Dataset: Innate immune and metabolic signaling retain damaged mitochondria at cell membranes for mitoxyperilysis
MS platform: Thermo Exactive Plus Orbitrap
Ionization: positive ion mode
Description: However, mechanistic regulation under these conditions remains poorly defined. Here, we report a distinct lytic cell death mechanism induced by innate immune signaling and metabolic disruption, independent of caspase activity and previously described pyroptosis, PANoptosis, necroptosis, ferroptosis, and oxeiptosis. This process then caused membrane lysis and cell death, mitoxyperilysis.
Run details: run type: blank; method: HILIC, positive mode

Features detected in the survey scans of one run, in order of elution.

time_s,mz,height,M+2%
637,244.1772,1.0e5,-
637,838.5381,9.3e4,-
640,419.7738,9.2e5,-
640,326.3772,5.3e5,-
640,165.1394,3.2e5,-
640,192.1381,2.6e5,-
642,360.3614,8.7e5,-
642,282.1904,1.4e5,-
645,298.3460,4.3e5,-
645,368.4240,1.4e5,-
645,153.0909,8.4e4,-
647,270.3148,2.9e5,-
647,123.0803,1.7e5,-
650,239.2477,3.9e5,-
650,123.0791,3.4e5,-
650,82.0525,2.2e5,-
650,163.1872,1.6e5,-
650,256.2993,1.1e5,-
652,212.1755,8.9e5,-
652,184.1695,2.4e5,-
652,350.2057,1.7e5,-
655,346.3095,2.6e5,-
655,163.0786,1.4e5,-
655,318.2784,1.2e5,-
655,358.2691,1.1e5,-
655,139.0753,9.6e4,-
657,214.2527,1.0e6,-
657,555.3627,8.3e5,-
657,149.0233,4.4e5,-
657,298.3096,2.1e5,-
657,171.1254,9.9e4,-
659,242.2837,2.6e5,-
659,127.0614,1.8e5,-
659,191.1429,1.8e5,-
659,298.2481,1.1e5,-
659,348.3251,9.0e4,-
662,316.2111,9.6e5,-
662,185.1647,6.5e5,-
662,217.1194,5.9e5,-
662,178.1087,4.1e5,-
662,163.0981,2.6e5,-
662,183.1491,2.4e5,-
662,97.0760,2.2e5,-
662,110.0712,2.2e5,-
662,202.1081,1.4e5,-
662,71.0855,1.1e5,-
662,258.1694,9.2e4,-
662,191.1054,8.6e4,-
664,224.2005,2.6e5,-
664,320.2940,7.9e4,-
667,186.2215,2.3e5,-
667,157.1335,2.0e5,-
667,313.9824,1.1e5,-
667,134.0633,1.1e5,-
669,197.0007,7.6e5,-
669,172.9563,4.9e5,-
669,246.1596,2.6e5,-
669,314.2318,1.8e5,-
669,400.3411,1.3e5,-
669,208.1097,9.5e4,-
669,258.9786,8.9e4,-
672,155.9742,1.1e6,-
672,139.1229,4.2e5,-
672,98.5120,3.7e5,-
672,110.0200,3.1e5,-
672,431.2940,2.1e5,-
672,323.4714,2.1e5,-
672,323.7222,1.8e5,-
672,430.9596,1.6e5,-
672,190.0973,1.4e5,-
672,191.1177,1.1e5,-
672,645.9354,8.3e4,-
672,101.1072,7.6e4,-
674,198.1600,8.4e5,-
674,210.1850,8.4e5,-
674,286.2006,4.2e5,-
674,131.9298,3.7e5,-
674,125.1073,3.5e5,-
674,274.2734,3.1e5,-
674,430.3882,2.4e5,-
674,163.1880,1.5e5,-
674,235.1688,1.1e5,-
677,243.1823,4.8e5,-
677,356.0798,2.4e5,-
677,163.1544,7.7e4,-
679,402.3569,2.3e5,-
679,354.0821,1.9e5,-
679,196.1695,1.2e5,-
679,160.1332,8.0e4,-
684,537.8786,2.3e5,-
684,81.0447,2.1e5,-
684,109.0745,1.4e5,-
684,127.1481,7.9e4,-
686,336.5669,3.4e5,-
686,504.3474,2.9e5,-
686,252.6771,1.6e5,-
686,412.7660,1.1e5,-
686,246.2422,1.0e5,-
686,252.9279,8.9e4,-
689,187.1327,1.2e5,-
